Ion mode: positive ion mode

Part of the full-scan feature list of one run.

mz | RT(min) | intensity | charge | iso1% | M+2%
446.260 | 2.79 | 4.6e3 | - | - | -
609.301 | 2.80 | 5.4e3 | 1 | 45 | -
501.288 | 2.80 | 8.6e3 | 2 | 52 | -
462.255 | 2.81 | 1.2e4 | - | - | -
429.730 | 2.82 | 5.1e3 | - | - | -
443.470 | 2.82 | 5.0e3 | - | - | -
273.095 | 2.82 | 4.4e3 | - | - | -
578.303 | 2.82 | 2.3e4 | 3 | 104 | -
433.981 | 2.82 | 1.2e4 | 2 | 60 | -
434.228 | 2.82 | 1.2e4 | - | - | -
429.481 | 2.82 | 5.6e3 | 2 | 51 | -
521.783 | 2.83 | 5.7e3 | 2 | 58 | -
476.305 | 2.83 | 5.1e4 | 1 | 17 | -
481.261 | 2.83 | 3.8e4 | 1 | 17 | -
498.943 | 2.84 | 9.8e3 | 3 | 84 | -
459.276 | 2.84 | 7.1e3 | - | - | -
272.936 | 2.84 | 6.6e3 | - | - | -
307.482 | 2.85 | 6.1e3 | 1 | 25 | -
565.604 | 2.86 | 4.4e4 | 3 | 88 | -
594.614 | 2.86 | 7.5e3 | 3 | 87 | -
433.941 | 2.87 | 7.1e3 | 2 | 52 | -
554.263 | 2.87 | 6.7e3 | 3 | 88 | -
434.193 | 2.87 | 6.5e3 | 1 | 18 | -
578.253 | 2.87 | 5.6e3 | 3 | 82 | -
469.751 | 2.87 | 2.6e4 | - | - | -
469.501 | 2.87 | 2.5e4 | 2 | 55 | -
625.662 | 2.87 | 1.1e4 | 3 | 100 | -
501.604 | 2.87 | 7.2e3 | 3 | 74 | -
393.954 | 2.88 | 2.1e4 | - | - | -
402.686 | 2.88 | 1.8e4 | 2 | 40 | -
402.939 | 2.88 | 1.5e4 | - | - | -
474.908 | 2.88 | 1.4e4 | 3 | 88 | -
536.581 | 2.88 | 1.3e4 | 3 | 80 | -
785.392 | 2.88 | 1.3e4 | 2 | 91 | -
470.254 | 2.88 | 5.8e3 | - | - | -
539.778 | 2.88 | 4.7e3 | 2 | 61 | -
360.186 | 2.89 | 7.2e3 | 3 | 62 | -
516.312 | 2.89 | 4.3e3 | - | - | -
562.623 | 2.89 | 4.7e3 | 3 | 85 | -
577.551 | 2.90 | 4.4e3 | - | - | -
445.257 | 2.90 | 4.4e3 | 1 | 23 | -
520.332 | 2.91 | 4.1e4 | - | - | -
525.287 | 2.91 | 2.9e4 | 1 | 18 | -
462.743 | 2.91 | 6.0e3 | 2 | 53 | -
239.969 | 2.91 | 6.2e3 | - | - | -
583.796 | 2.92 | 5.5e3 | - | - | -
583.804 | 2.92 | 6.3e3 | - | - | -
97.992 | 2.93 | 4.1e4 | - | - | -
572.815 | 2.93 | 1.2e4 | 2 | 51 | -
471.008 | 2.93 | 9.2e3 | 2 | 50 | -
394.862 | 2.93 | 6.1e3 | 3 | 52 | -
591.788 | 2.93 | 4.8e3 | 2 | 69 | -
564.318 | 2.93 | 1.7e4 | 2 | 56 | -
471.260 | 2.93 | 1.0e4 | - | - | -
532.618 | 2.94 | 8.3e3 | 3 | 91 | -
400.243 | 2.95 | 3.1e4 | 3 | 62 | -
610.846 | 2.95 | 1.4e4 | 2 | 72 | -
514.804 | 2.95 | 1.2e4 | 2 | 56 | -
412.884 | 2.95 | 6.7e3 | 3 | 67 | -
441.271 | 2.95 | 6.1e3 | - | - | -
621.834 | 2.95 | 5.1e3 | 2 | 62 | -
448.213 | 2.95 | 3.3e4 | 3 | 69 | -
599.847 | 2.95 | 2.7e4 | 2 | 62 | -
671.810 | 2.95 | 8.6e3 | 2 | 86 | -
460.858 | 2.95 | 5.4e3 | 3 | 74 | -
571.330 | 2.95 | 5.2e3 | 2 | 58 | -
434.221 | 2.95 | 4.3e3 | 2 | 28 | -
529.399 | 2.97 | 1.2e4 | 1 | 31 | -
265.203 | 2.97 | 7.6e3 | - | - | -
564.358 | 2.97 | 2.9e4 | 1 | 21 | 4
569.313 | 2.97 | 1.8e4 | 1 | 20 | -
441.181 | 2.98 | 3.8e4 | 1 | 17 | 33
276.126 | 2.98 | 1.1e4 | - | - | -
459.982 | 2.98 | 1.1e4 | - | - | -
377.183 | 2.98 | 8.5e3 | 1 | 21 | 32
215.092 | 2.98 | 4.9e3 | - | - | -
459.479 | 2.99 | 5.4e4 | - | - | -
611.969 | 2.99 | 2.3e4 | 3 | 113 | -
468.966 | 2.99 | 8.4e3 | 2 | 29 | -
463.164 | 2.99 | 8.4e3 | 1 | 23 | 36
468.715 | 2.99 | 7.2e3 | 2 | 58 | -
437.251 | 3.00 | 7.9e3 | 2 | 28 | -
183.184 | 3.00 | 6.6e3 | - | - | -
436.752 | 3.00 | 6.1e3 | 1 | 36 | -
167.549 | 3.01 | 4.8e3 | - | - | -
316.055 | 3.02 | 2.0e4 | - | - | -
280.097 | 3.02 | 7.3e3 | - | - | -
120.080 | 3.02 | 6.4e3 | - | - | -
535.553 | 3.03 | 5.0e3 | 3 | 79 | -
608.385 | 3.03 | 2.1e4 | 1 | 27 | -
613.337 | 3.03 | 1.2e4 | 1 | 23 | -
783.852 | 3.03 | 1.1e4 | 2 | 83 | -
553.949 | 3.04 | 1.1e4 | 3 | 83 | -
646.845 | 3.05 | 4.5e3 | 2 | 74 | -
520.268 | 3.06 | 2.4e4 | 3 | 82 | -
779.894 | 3.06 | 5.7e3 | 2 | 79 | -
540.040 | 3.06 | 7.6e3 | - | - | -
239.966 | 3.06 | 6.8e3 | - | - | -
539.790 | 3.06 | 6.6e3 | 2 | 82 | -
689.111 | 3.06 | 6.5e3 | 1 | 23 | -
258.212 | 3.07 | 3.0e4 | 2 | 36 | -
515.419 | 3.07 | 1.6e4 | 1 | 32 | -
689.311 | 3.07 | 6.2e3 | - | - | -
721.343 | 3.08 | 6.3e3 | 2 | 81 | -
558.271 | 3.08 | 4.4e3 | 3 | 101 | -
481.234 | 3.08 | 2.2e4 | 3 | 76 | -
268.187 | 3.08 | 1.1e4 | - | - | -
721.350 | 3.08 | 5.3e3 | 2 | 97 | -
427.482 | 3.08 | 5.0e3 | 2 | 47 | -
689.504 | 3.08 | 4.4e3 | - | - | -
556.990 | 3.09 | 1.8e4 | 3 | 81 | -
268.190 | 3.09 | 1.2e4 | - | - | -
557.655 | 3.09 | 7.3e3 | - | - | -
491.256 | 3.09 | 5.7e3 | 3 | 89 | -
627.326 | 3.09 | 4.7e3 | 3 | 122 | -
652.411 | 3.09 | 1.3e4 | 1 | 27 | -
657.364 | 3.09 | 6.7e3 | - | - | -
674.902 | 3.10 | 4.7e3 | - | - | -
539.296 | 3.10 | 8.6e3 | 3 | 88 | -
675.104 | 3.10 | 5.7e3 | - | - | -
726.337 | 3.11 | 2.1e4 | 2 | 96 | -
590.818 | 3.11 | 8.3e3 | 2 | 66 | -
243.206 | 3.11 | 1.3e4 | - | - | -
497.210 | 3.11 | 8.1e3 | 3 | 77 | -
651.324 | 3.11 | 6.2e3 | 3 | 83 | -
451.215 | 3.12 | 5.4e3 | - | - | -
326.826 | 3.12 | 1.2e4 | 3 | 53 | -
489.734 | 3.12 | 9.6e3 | 2 | 55 | -
506.517 | 3.12 | 6.9e3 | - | - | -
680.355 | 3.12 | 5.8e3 | 1 | 38 | -
506.265 | 3.12 | 5.8e3 | 2 | 63 | -
940.511 | 3.12 | 4.8e3 | 1 | 57 | -
422.553 | 3.12 | 4.5e3 | 3 | 67 | -
345.126 | 3.13 | 5.5e3 | - | - | -
696.436 | 3.14 | 8.6e3 | 1 | 33 | -
273.166 | 3.14 | 1.4e4 | 1 | 11 | -
701.391 | 3.14 | 4.4e3 | - | - | -
713.683 | 3.15 | 1.3e4 | 3 | 123 | -
229.139 | 3.15 | 1.1e4 | - | - | -
713.420 | 3.15 | 4.9e3 | - | - | -
260.185 | 3.15 | 1.0e4 | - | - | -
904.884 | 3.15 | 5.0e3 | 2 | 94 | -
239.088 | 3.16 | 2.7e4 | - | - | -
616.242 | 3.16 | 4.3e3 | 3 | 71 | -
358.713 | 3.16 | 5.1e3 | - | - | -
184.002 | 3.17 | 1.2e4 | - | - | -
204.105 | 3.17 | 7.6e3 | - | - | -
241.105 | 3.18 | 1.5e4 | - | - | -
740.461 | 3.19 | 6.1e3 | - | - | -
112.978 | 3.20 | 9.5e3 | - | - | -
286.227 | 3.21 | 1.7e4 | 2 | 36 | -
286.726 | 3.21 | 6.5e3 | - | - | -
141.001 | 3.21 | 6.0e3 | - | - | -
430.242 | 3.21 | 2.4e4 | 1 | 18 | -
503.783 | 3.21 | 4.3e3 | - | - | -
156.041 | 3.23 | 7.4e3 | - | - | -
423.171 | 3.23 | 7.6e3 | 1 | 20 | 39
784.486 | 3.23 | 4.7e3 | 1 | 34 | -
431.709 | 3.24 | 6.0e3 | 2 | 54 | -
576.324 | 3.24 | 5.5e3 | - | - | -
791.423 | 3.24 | 4.9e3 | - | - | -
576.069 | 3.24 | 4.5e3 | 2 | 82 | -
645.595 | 3.25 | 5.8e3 | - | - | -
622.348 | 3.26 | 2.3e4 | 2 | 64 | -
633.336 | 3.26 | 1.0e4 | 2 | 55 | -
427.884 | 3.26 | 9.5e3 | 3 | 74 | -
339.046 | 3.26 | 9.0e3 | 1 | 17 | -
641.323 | 3.26 | 8.6e3 | 2 | 61 | -
450.039 | 3.26 | 6.6e3 | - | - | -
215.049 | 3.26 | 6.0e3 | - | - | -
423.274 | 3.27 | 4.7e3 | 2 | 44 | -
149.044 | 3.28 | 1.1e4 | 1 | 13 | -
553.782 | 3.28 | 8.5e3 | - | - | -
553.529 | 3.28 | 6.3e3 | 2 | 80 | -
279.219 | 3.28 | 5.7e3 | - | - | -
203.063 | 3.29 | 8.8e3 | 1 | 14 | -
758.423 | 3.29 | 5.5e3 | 1 | 33 | -
736.444 | 3.30 | 5.6e3 | 1 | 32 | -
299.110 | 3.30 | 1.6e4 | 1 | 14 | -
406.653 | 3.30 | 1.1e4 | 2 | 40 | -
758.432 | 3.30 | 5.7e3 | - | - | -
819.249 | 3.31 | 4.5e3 | - | - | -
285.131 | 3.32 | 9.6e3 | - | - | -
744.682 | 3.32 | 6.3e3 | - | - | -
445.285 | 3.32 | 6.3e3 | 2 | 45 | -
909.830 | 3.32 | 4.8e3 | - | - | -
830.759 | 3.32 | 7.4e3 | - | - | -
857.571 | 3.32 | 6.9e3 | - | - | -
819.046 | 3.32 | 6.6e3 | - | - | -
185.114 | 3.33 | 2.4e4 | - | - | -
906.097 | 3.33 | 5.8e3 | - | - | -
849.763 | 3.33 | 5.3e3 | - | - | -
664.742 | 3.33 | 4.8e3 | - | - | -
952.520 | 3.33 | 4.3e3 | - | - | -
769.154 | 3.33 | 4.2e4 | - | - | -
705.141 | 3.33 | 3.7e4 | - | - | -
705.310 | 3.33 | 3.4e4 | - | - | -
846.070 | 3.33 | 2.9e4 | - | - | -
846.271 | 3.33 | 1.8e4 | - | - | -
705.474 | 3.33 | 1.7e4 | - | - | -
